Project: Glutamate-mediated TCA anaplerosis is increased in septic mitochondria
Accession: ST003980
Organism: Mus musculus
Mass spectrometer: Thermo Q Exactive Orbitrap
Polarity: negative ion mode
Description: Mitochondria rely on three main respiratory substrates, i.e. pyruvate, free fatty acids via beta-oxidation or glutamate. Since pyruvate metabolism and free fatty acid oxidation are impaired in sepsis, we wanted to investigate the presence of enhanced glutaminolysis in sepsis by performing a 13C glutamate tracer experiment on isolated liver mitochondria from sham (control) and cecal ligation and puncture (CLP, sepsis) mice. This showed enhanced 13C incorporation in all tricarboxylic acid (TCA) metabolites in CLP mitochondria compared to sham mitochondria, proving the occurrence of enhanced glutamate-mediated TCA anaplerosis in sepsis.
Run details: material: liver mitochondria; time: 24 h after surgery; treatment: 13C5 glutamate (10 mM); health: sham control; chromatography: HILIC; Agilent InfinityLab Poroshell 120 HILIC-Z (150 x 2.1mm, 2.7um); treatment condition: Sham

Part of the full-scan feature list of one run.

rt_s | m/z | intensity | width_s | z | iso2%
1980 | 328.229 | 2.2e5 | 5 | - | -
1983 | 323.221 | 3.4e5 | 8 | - | -
1983 | 526.296 | 1.4e6 | 40 | - | -
1983 | 297.281 | 7.9e5 | 12 | 1 | -
1983 | 526.461 | 2.1e5 | 10 | 1 | -
1983 | 554.529 | 2.1e5 | 14 | - | -
1983 | 455.387 | 2.0e5 | 10 | - | -
1984 | 529.465 | 5.0e5 | 11 | - | -
1984 | 332.272 | 2.1e5 | 9 | - | -
1985 | 819.516 | 2.0e5 | 23 | - | -
1986 | 311.297 | 1.3e6 | 22 | - | -
1987 | 309.223 | 7.2e5 | 6 | 1 | -
1987 | 469.403 | 2.0e5 | 6 | - | -
1987 | 415.251 | 5.3e5 | 5 | 1 | -
1987 | 493.282 | 2.0e5 | 7 | 1 | -
1988 | 631.475 | 4.3e5 | 6 | 1 | -
1988 | 447.277 | 2.5e5 | 7 | - | -
1988 | 865.576 | 2.0e5 | 175 | - | -
1988 | 396.219 | 6.5e5 | 10 | 1 | -
1988 | 306.243 | 3.2e5 | 9 | - | -
1988 | 413.376 | 2.5e5 | 9 | - | -
1988 | 789.612 | 2.3e5 | 152 | - | -
1988 | 953.117 | 2.1e5 | 33 | - | -
1989 | 705.510 | 4.3e6 | 5 | 1 | 13
1989 | 437.248 | 7.5e5 | 7 | 1 | 40
1990 | 822.563 | 2.3e6 | 13 | 1 | -
1990 | 749.593 | 2.0e6 | 10 | 1 | 14
1990 | 636.512 | 8.4e5 | 9 | 1 | -
1990 | 764.523 | 3.9e5 | 171 | - | -
1990 | 339.210 | 3.9e5 | 11 | - | -
1990 | 1006.795 | 2.1e5 | 9 | - | -
1990 | 649.524 | 1.2e6 | 10 | 1 | 10
1990 | 75.810 | 6.9e5 | 7 | - | -
1990 | 467.241 | 5.3e5 | 7 | 1 | -
1990 | 371.222 | 3.1e5 | 9 | - | -
1990 | 87.009 | 2.4e5 | 23 | - | -
1991 | 629.456 | 2.5e6 | 7 | 1 | 9
1991 | 259.244 | 7.5e5 | 9 | - | -
1991 | 870.562 | 5.1e5 | 7 | 1 | -
1991 | 301.218 | 4.4e5 | 9 | - | -
1991 | 654.410 | 3.0e5 | 13 | - | -
1991 | 827.569 | 2.0e5 | 14 | - | -
1991 | 681.510 | 4.3e6 | 9 | 1 | 11
1991 | 635.509 | 1.8e6 | 9 | - | -
1991 | 413.248 | 7.2e5 | 10 | 1 | 33
1991 | 304.228 | 7.0e5 | 8 | - | -
1991 | 388.212 | 4.7e5 | 9 | - | -
1991 | 742.539 | 3.1e5 | 173 | - | -
1991 | 423.276 | 2.3e5 | 6 | - | -
1991 | 259.234 | 2.0e5 | 7 | - | -
1992 | 285.223 | 9.8e5 | 6 | 1 | -
1992 | 1005.792 | 2.6e5 | 8 | - | -
1992 | 403.266 | 2.2e5 | 11 | - | -
1992 | 73.059 | 7.6e5 | 6 | - | -
1992 | 304.248 | 3.6e5 | 7 | - | -
1992 | 73.171 | 3.1e5 | 5 | - | -
1992 | 401.232 | 2.3e5 | 8 | - | -
1992 | 457.319 | 2.2e5 | 7 | - | -
1992 | 513.382 | 2.2e5 | 7 | - | -
1993 | 389.248 | 3.5e6 | 11 | - | -
1993 | 391.245 | 1.2e6 | 9 | 1 | -
1993 | 628.364 | 7.0e5 | 50 | 1 | -
1993 | 73.059 | 3.7e5 | 6 | - | -
1993 | 351.234 | 3.2e5 | 10 | - | -
1993 | 441.324 | 3.2e5 | 6 | - | -
1993 | 357.206 | 3.1e5 | 9 | - | -
1993 | 941.652 | 2.1e5 | 8 | - | -
1993 | 765.526 | 2.0e5 | 51 | - | -
1993 | 100.934 | 2.0e5 | 19 | - | -
1994 | 722.513 | 2.2e6 | 206 | - | -
1994 | 399.277 | 1.3e6 | 6 | 1 | -
1994 | 707.547 | 2.8e5 | 9 | 1 | -
1994 | 609.512 | 2.2e5 | 5 | - | -
1994 | 503.299 | 6.3e5 | 29 | - | -
1995 | 740.523 | 3.0e5 | 57 | - | -
1995 | 130.944 | 2.2e5 | 20 | - | -
1995 | 390.251 | 7.8e5 | 11 | - | -
1996 | 605.456 | 1.8e6 | 5 | 1 | -
1996 | 312.300 | 2.9e5 | 28 | - | -
1996 | 583.475 | 4.9e6 | 5 | 1 | 9
1996 | 110.976 | 3.3e6 | 22 | - | -
1996 | 103.040 | 1.6e6 | 28 | - | -
1996 | 112.052 | 5.0e5 | 61 | - | -
1996 | 720.497 | 4.4e5 | 94 | - | -
1996 | 279.215 | 3.8e5 | 9 | - | -
1996 | 72.717 | 3.3e5 | 5 | - | -
1996 | 70.392 | 3.1e5 | 7 | - | -
1996 | 895.150 | 2.3e5 | 4 | - | -
1996 | 894.152 | 2.2e5 | 17 | - | -
1997 | 502.296 | 2.3e6 | 30 | - | -
1997 | 723.516 | 9.5e5 | 201 | 1 | -
1997 | 846.562 | 7.2e5 | 11 | 1 | -
1997 | 653.407 | 7.2e5 | 14 | - | -
1997 | 70.393 | 6.1e5 | 7 | - | -
1997 | 347.221 | 5.1e5 | 13 | - | -
1997 | 481.332 | 2.8e5 | 13 | - | -
1997 | 738.507 | 2.4e5 | 8 | - | -
1998 | 766.539 | 4.4e5 | 178 | - | -
1998 | 694.482 | 4.4e5 | 90 | 1 | -
1998 | 110.976 | 3.6e6 | 5 | - | -
1998 | 798.564 | 3.0e6 | 10 | 1 | -
1998 | 582.460 | 1.8e6 | 9 | - | -
1998 | 280.245 | 8.7e5 | 7 | - | -
1998 | 315.210 | 4.3e5 | 8 | - | -
1998 | 1038.801 | 4.2e5 | 9 | 1 | -
1998 | 893.152 | 3.7e5 | 57 | - | -
1998 | 748.528 | 3.4e5 | 52 | - | -
1998 | 863.596 | 3.2e5 | 19 | - | -
1998 | 95.953 | 3.0e5 | 15 | - | -
1998 | 279.869 | 2.2e5 | 3 | - | -
1998 | 278.602 | 2.1e5 | 8 | - | -
1998 | 70.504 | 2.0e5 | 6 | - | -
1998 | 277.879 | 2.0e5 | 8 | - | -
1999 | 625.525 | 1.6e6 | 11 | - | -
1999 | 280.229 | 1.1e6 | 7 | - | -
1999 | 1036.786 | 5.3e5 | 9 | 1 | -
1999 | 282.241 | 4.8e5 | 7 | - | -
1999 | 295.229 | 3.3e5 | 10 | - | -
1999 | 280.224 | 2.7e5 | 5 | - | -
1999 | 444.244 | 2.0e5 | 13 | - | -
1999 | 280.598 | 2.0e5 | 9 | - | -
1999 | 981.793 | 5.8e5 | 10 | 1 | 31
1999 | 364.211 | 4.5e5 | 13 | 1 | -
1999 | 767.542 | 3.0e5 | 44 | - | -
2000 | 635.519 | 1.4e6 | 7 | 1 | -
2000 | 279.249 | 7.5e5 | 10 | - | -
2000 | 800.569 | 3.6e5 | 6 | - | -
2000 | 438.361 | 2.6e5 | 12 | - | -
2000 | 337.192 | 2.2e5 | 8 | - | -
2000 | 339.255 | 2.1e5 | 8 | - | -
2000 | 581.457 | 4.9e6 | 9 | - | -
2000 | 87.045 | 4.3e6 | 69 | - | -
2000 | 725.594 | 2.7e6 | 11 | 1 | 15
2000 | 611.509 | 2.4e6 | 12 | 1 | -
2000 | 279.246 | 1.1e6 | 9 | 1 | -
2000 | 626.528 | 7.1e5 | 12 | 1 | -
2000 | 583.463 | 3.7e5 | 9 | - | -
2000 | 112.972 | 2.1e5 | 14 | - | -
2001 | 655.422 | 3.5e6 | 7 | 1 | 13
2001 | 886.593 | 2.5e5 | 7 | - | -
2001 | 279.268 | 2.5e5 | 7 | - | -
2001 | 683.548 | 2.4e5 | 13 | - | -
2001 | 279.199 | 2.4e5 | 8 | - | -
2002 | 824.579 | 1.2e6 | 31 | 1 | -
2002 | 935.656 | 8.6e5 | 7 | 1 | 30
2002 | 279.256 | 3.4e5 | 6 | - | -
2002 | 279.109 | 3.0e5 | 9 | - | -
2002 | 563.506 | 2.3e5 | 12 | - | -
2002 | 363.244 | 2.2e5 | 12 | - | -
2002 | 804.573 | 2.0e5 | 17 | - | -
2002 | 279.264 | 2.1e5 | 6 | - | -
2002 | 279.269 | 2.0e5 | 5 | - | -
2003 | 461.326 | 2.0e5 | 5 | - | -
2003 | 279.361 | 2.0e5 | 12 | - | -
2003 | 433.358 | 2.4e5 | 12 | - | -
2003 | 559.348 | 2.2e5 | 7 | - | -
2003 | 746.677 | 2.0e5 | 6 | 1 | -
2004 | 677.621 | 8.6e5 | 8 | 1 | 16
2004 | 443.241 | 7.1e5 | 14 | - | -
2004 | 577.359 | 3.5e5 | 6 | - | -
2004 | 663.459 | 2.5e5 | 11 | - | -
2004 | 746.513 | 2.5e5 | 86 | 1 | -
2004 | 876.609 | 2.2e5 | 24 | - | -
2004 | 458.406 | 4.0e5 | 21 | - | -
2005 | 110.976 | 2.3e6 | 45 | - | -
2005 | 397.382 | 2.1e5 | 10 | - | -
2005 | 213.075 | 2.0e5 | 3 | - | -
2006 | 915.526 | 2.3e6 | 6 | 1 | 18
2006 | 698.287 | 4.1e5 | 8 | 1 | -
2006 | 671.268 | 2.9e5 | 7 | 1 | 30
2006 | 721.501 | 2.3e5 | 94 | - | -
2007 | 457.403 | 1.5e6 | 20 | - | -
2007 | 526.461 | 3.7e5 | 13 | - | -
2007 | 77.260 | 3.1e5 | 9 | - | -
2007 | 597.579 | 3.1e5 | 19 | - | -
2007 | 681.297 | 2.9e5 | 8 | 1 | -
2007 | 333.206 | 2.8e5 | 16 | - | -
2008 | 332.272 | 2.2e5 | 10 | - | -
2008 | 355.298 | 2.2e6 | 9 | 1 | -
2009 | 103.040 | 1.5e6 | 44 | - | -
2009 | 214.072 | 1.0e6 | 353 | - | -
2009 | 596.575 | 7.9e5 | 21 | - | -
2010 | 443.387 | 4.8e5 | 14 | 1 | -
2010 | 681.511 | 5.4e5 | 6 | 1 | 11
2010 | 839.561 | 2.0e5 | 38 | - | -
2011 | 711.307 | 2.6e5 | 9 | - | -
2011 | 401.292 | 2.0e5 | 8 | 1 | -
2011 | 461.293 | 5.0e6 | 8 | 1 | 5
2011 | 473.402 | 2.2e5 | 27 | - | -
2011 | 447.277 | 2.0e5 | 6 | - | -
2012 | 309.223 | 5.7e5 | 8 | 1 | -
2012 | 415.251 | 4.9e5 | 7 | 1 | -
2012 | 437.248 | 3.4e5 | 7 | 1 | 34
2012 | 299.271 | 2.3e5 | 13 | - | -
2012 | 332.272 | 2.9e5 | 5 | - | -
2013 | 555.352 | 3.1e5 | 30 | - | -
2014 | 406.310 | 7.0e5 | 38 | 1 | -
2014 | 507.374 | 2.6e5 | 31 | - | -
2014 | 345.284 | 2.0e6 | 29 | 1 | -
2015 | 267.234 | 4.9e6 | 3 | - | -
2015 | 604.364 | 4.4e6 | 34 | - | -
2015 | 529.465 | 5.5e5 | 37 | - | -
2015 | 605.466 | 2.1e5 | 30 | - | -
2016 | 554.348 | 9.6e5 | 40 | - | -
2016 | 446.360 | 3.0e5 | 25 | - | -
2017 | 437.293 | 1.5e6 | 8 | 1 | 4
2017 | 285.223 | 2.1e5 | 8 | - | -
2017 | 530.468 | 2.3e5 | 34 | - | -
2017 | 339.234 | 2.1e5 | 9 | 1 | -
2018 | 349.237 | 3.2e5 | 13 | 1 | -
2018 | 530.327 | 2.3e5 | 29 | - | -
2019 | 528.477 | 2.2e5 | 22 | - | -
2020 | 358.297 | 2.9e5 | 8 | 1 | -
2021 | 445.356 | 1.4e6 | 26 | - | -
2021 | 605.367 | 1.4e6 | 36 | 1 | -
2021 | 158.119 | 7.6e5 | 37 | - | -
2021 | 455.424 | 4.3e5 | 9 | 1 | -
2021 | 298.276 | 4.1e5 | 8 | - | -
2021 | 346.288 | 4.0e5 | 15 | - | -
2021 | 215.185 | 2.2e5 | 39 | - | -
2022 | 405.224 | 2.3e5 | 11 | 1 | -
2022 | 333.281 | 2.2e5 | 12 | 1 | -
2022 | 686.366 | 2.1e5 | 42 | 1 | -
2022 | 332.272 | 3.5e5 | 22 | - | -
2024 | 405.306 | 3.3e6 | 38 | - | -
2024 | 389.248 | 3.2e5 | 9 | 1 | 33
2025 | 159.103 | 4.2e6 | 49 | - | -
2025 | 331.268 | 1.8e6 | 32 | - | -
2025 | 301.218 | 2.2e5 | 10 | - | -
2025 | 123.012 | 2.2e5 | 19 | - | -
2025 | 491.361 | 2.3e5 | 33 | 1 | -
2026 | 481.315 | 4.3e5 | 36 | - | -
2026 | 479.299 | 2.0e5 | 28 | - | -
2028 | 478.296 | 6.9e5 | 30 | - | -
2029 | 214.182 | 1.6e6 | 43 | - | -
2030 | 480.312 | 1.6e6 | 39 | - | -
2033 | 108.997 | 2.0e5 | 28 | - | -
2035 | 459.329 | 2.6e5 | 23 | - | -
2037 | 439.264 | 2.8e5 | 11 | - | -
2038 | 463.308 | 2.0e6 | 11 | 1 | 5
2039 | 580.364 | 1.5e6 | 22 | 1 | 6
2039 | 452.280 | 1.2e6 | 22 | - | -
2039 | 337.237 | 3.1e5 | 36 | 1 | -
2041 | 453.283 | 2.7e5 | 21 | - | -
2042 | 169.049 | 1.3e6 | 40 | - | -
2042 | 181.010 | 8.0e5 | 26 | - | -
2042 | 185.044 | 5.2e5 | 30 | - | -
2042 | 141.015 | 2.9e5 | 13 | - | -
2042 | 289.026 | 1.9e5 | 16 | - | -
2042 | 113.022 | 1.7e6 | 37 | - | -
2042 | 235.018 | 3.5e5 | 23 | - | -
2043 | 96.960 | 1.4e6 | 56 | - | -
2043 | 296.185 | 2.4e5 | 29 | - | -
2044 | 246.982 | 4.8e5 | 22 | - | -
2044 | 366.272 | 4.8e5 | 14 | - | -
2044 | 282.949 | 4.0e5 | 19 | - | -
2044 | 249.034 | 2.0e5 | 19 | - | -
2045 | 99.007 | 4.4e5 | 23 | - | -
2045 | 200.946 | 4.1e5 | 23 | - | -
2045 | 275.011 | 3.1e5 | 18 | - | -
2045 | 227.091 | 2.1e5 | 24 | - | -
2045 | 241.107 | 1.2e6 | 33 | 1 | -
2045 | 357.014 | 2.6e5 | 15 | - | -
2045 | 323.110 | 2.1e5 | 32 | - | -
2046 | 447.272 | 8.4e5 | 16 | 1 | -
2046 | 342.998 | 2.7e5 | 16 | - | -
2046 | 365.269 | 2.2e6 | 16 | - | -
2046 | 329.250 | 1.6e6 | 16 | 1 | -
2047 | 303.006 | 9.9e5 | 19 | - | -
2048 | 317.022 | 9.2e5 | 19 | - | -
2048 | 251.052 | 3.3e5 | 36 | - | -
2048 | 411.253 | 2.8e5 | 12 | 1 | -
2048 | 526.461 | 2.6e5 | 14 | - | -
2048 | 425.002 | 2.3e5 | 14 | - | -
2049 | 529.276 | 3.5e5 | 16 | - | -
2049 | 370.994 | 2.0e5 | 15 | - | -
2050 | 263.013 | 1.9e6 | 23 | - | -
2050 | 385.009 | 1.3e6 | 16 | - | -
2050 | 399.025 | 5.4e5 | 17 | 1 | -
2050 | 157.012 | 2.7e5 | 18 | - | -
2050 | 443.015 | 2.5e5 | 18 | - | -
2050 | 364.953 | 2.2e5 | 17 | - | -
2050 | 248.998 | 2.0e5 | 21 | - | -
2051 | 277.029 | 8.2e5 | 22 | 1 | -
2051 | 469.009 | 5.5e5 | 16 | 1 | 12
2051 | 373.048 | 4.1e5 | 19 | - | -
2051 | 328.986 | 2.7e5 | 19 | - | -
2051 | 410.989 | 2.5e5 | 25 | - | -
2052 | 413.005 | 5.8e5 | 18 | 1 | -
2052 | 525.019 | 3.5e5 | 14 | - | -
2052 | 583.024 | 2.8e5 | 14 | - | -
2052 | 331.001 | 5.9e5 | 19 | - | -
2052 | 143.992 | 5.1e5 | 18 | - | -
2052 | 455.052 | 3.1e5 | 19 | - | -
2052 | 492.992 | 2.2e5 | 29 | - | -
2053 | 467.013 | 6.9e5 | 14 | - | -
2053 | 551.012 | 4.7e5 | 23 | - | -
2054 | 549.016 | 2.8e5 | 18 | - | -
2054 | 665.026 | 2.8e5 | 13 | 1 | -
2054 | 633.015 | 2.6e5 | 19 | - | -
2054 | 577.011 | 2.1e5 | 22 | - | -
2054 | 427.020 | 4.7e6 | 25 | 1 | 11
2054 | 359.032 | 8.2e5 | 20 | 1 | -
2054 | 441.036 | 5.5e5 | 20 | - | -
2054 | 347.012 | 5.1e5 | 38 | - | -
2054 | 346.020 | 4.7e5 | 29 | 1 | -
2054 | 495.008 | 3.9e5 | 27 | - | -
2054 | 607.022 | 3.0e5 | 13 | - | -
2054 | 689.024 | 2.1e5 | 13 | - | -
2055 | 509.024 | 2.5e6 | 23 | 1 | -
2055 | 333.055 | 6.5e5 | 32 | - | -
2055 | 116.973 | 4.4e5 | 50 | - | -
2055 | 523.040 | 3.1e5 | 16 | 1 | -
2055 | 747.028 | 2.9e5 | 15 | 1 | -
2055 | 829.029 | 2.4e5 | 18 | 1 | -
2055 | 592.030 | 2.3e5 | 23 | - | -
2055 | 691.019 | 2.4e5 | 17 | - | -
2056 | 649.032 | 9.3e5 | 21 | - | -
2056 | 415.059 | 8.9e5 | 24 | 1 | -
2056 | 485.026 | 4.8e5 | 26 | - | -
2056 | 574.996 | 2.5e5 | 28 | - | -
2056 | 911.030 | 2.0e5 | 13 | 1 | -
2056 | 591.027 | 1.4e6 | 21 | - | -
2056 | 497.062 | 6.9e5 | 24 | - | -
2057 | 567.029 | 9.9e5 | 23 | - | -
2058 | 731.033 | 1.0e6 | 20 | - | -
2058 | 579.066 | 4.8e5 | 22 | - | -
2059 | 552.038 | 1.3e6 | 21 | - | -
2059 | 471.036 | 3.9e5 | 22 | 1 | -
2061 | 813.035 | 7.4e5 | 20 | - | -
2061 | 732.037 | 2.5e5 | 20 | 1 | -
2061 | 825.071 | 2.2e5 | 13 | - | -
2062 | 661.068 | 3.9e5 | 20 | - | -
2062 | 755.030 | 2.3e5 | 18 | - | -
2062 | 70.340 | 2.1e5 | 17 | - | -
2062 | 715.039 | 3.9e6 | 17 | 1 | 6
2062 | 388.031 | 2.3e6 | 24 | 1 | -
2062 | 797.040 | 1.9e6 | 16 | 1 | 7
2062 | 879.041 | 1.0e6 | 16 | 1 | -
2062 | 961.042 | 7.1e5 | 15 | 1 | -
2062 | 701.023 | 5.3e5 | 25 | 1 | 8
2062 | 839.027 | 5.0e5 | 21 | 1 | -
2062 | 895.036 | 4.9e5 | 19 | 1 | -
2062 | 783.025 | 3.0e5 | 20 | - | -
2063 | 633.037 | 5.1e6 | 19 | 1 | 4
2063 | 511.020 | 1.2e6 | 33 | 1 | 3
2063 | 455.015 | 1.2e6 | 36 | - | -
2063 | 537.019 | 9.6e5 | 28 | 1 | -
2063 | 673.029 | 6.8e5 | 19 | - | -
2063 | 757.026 | 5.4e5 | 23 | 1 | -
2063 | 977.036 | 3.4e5 | 15 | - | -
2063 | 921.028 | 3.1e5 | 20 | 1 | -
2063 | 743.069 | 2.8e5 | 17 | - | -
2063 | 675.024 | 9.6e5 | 27 | 1 | -
2063 | 553.039 | 3.1e5 | 20 | - | -
2063 | 594.026 | 2.1e5 | 26 | - | -
2065 | 1043.042 | 2.9e5 | 15 | - | -
2065 | 656.998 | 2.3e5 | 27 | 1 | -
2066 | 593.022 | 1.0e6 | 30 | - | -
2066 | 619.021 | 6.3e5 | 27 | - | -
2066 | 444.986 | 2.4e5 | 30 | - | -
2066 | 739.000 | 2.1e5 | 23 | - | -
2066 | 373.012 | 1.7e6 | 39 | 1 | -
2067 | 291.008 | 1.0e6 | 42 | - | -
2067 | 362.983 | 2.9e5 | 33 | - | -
2071 | 127.002 | 2.1e6 | 50 | - | -
2075 | 209.005 | 4.5e5 | 48 | - | -
2078 | 141.014 | 2.9e5 | 11 | - | -
2078 | 649.011 | 2.8e5 | 12 | 1 | -
2079 | 567.008 | 4.0e5 | 12 | 1 | 11
2079 | 485.005 | 6.4e5 | 12 | 1 | 8
2080 | 403.002 | 7.4e5 | 14 | 1 | -
2083 | 320.998 | 4.1e5 | 13 | - | -
2083 | 127.002 | 2.0e6 | 4 | - | -
2083 | 156.991 | 5.4e5 | 22 | 1 | 8
2089 | 407.021 | 2.2e5 | 6 | 1 | 14
2089 | 325.018 | 2.2e5 | 10 | - | -
2090 | 529.040 | 6.5e5 | 8 | 1 | 14
2090 | 433.021 | 4.7e5 | 11 | 1 | 16
2090 | 611.043 | 2.9e5 | 7 | 1 | 12
2090 | 447.036 | 1.9e6 | 10 | 1 | 14
2090 | 161.011 | 1.9e5 | 10 | 1 | 17
2091 | 365.033 | 2.6e6 | 10 | 1 | 14
2092 | 284.030 | 4.7e5 | 9 | 1 | 15
2092 | 671.051 | 2.3e5 | 7 | 1 | 27
2092 | 229.058 | 2.0e5 | 8 | - | -
2092 | 283.030 | 4.7e6 | 10 | 1 | 14
2092 | 343.038 | 1.7e6 | 7 | 1 | 27
2092 | 507.046 | 7.6e5 | 7 | 1 | 28
2092 | 301.028 | 4.3e5 | 7 | 1 | 26
2092 | 589.048 | 3.9e5 | 6 | 1 | 23
2092 | 351.017 | 3.9e5 | 11 | 1 | 18
2092 | 157.036 | 2.8e5 | 9 | 1 | 16
2093 | 202.027 | 3.1e6 | 10 | 1 | 7
2093 | 187.010 | 1.5e6 | 11 | 1 | 2
2093 | 269.014 | 5.1e5 | 10 | 1 | 15
2093 | 425.042 | 5.0e5 | 7 | 1 | 29
2093 | 173.031 | 3.5e5 | 8 | 1 | 13
2093 | 159.015 | 2.8e5 | 11 | 1 | 16
2093 | 176.982 | 2.5e5 | 9 | 1 | 45
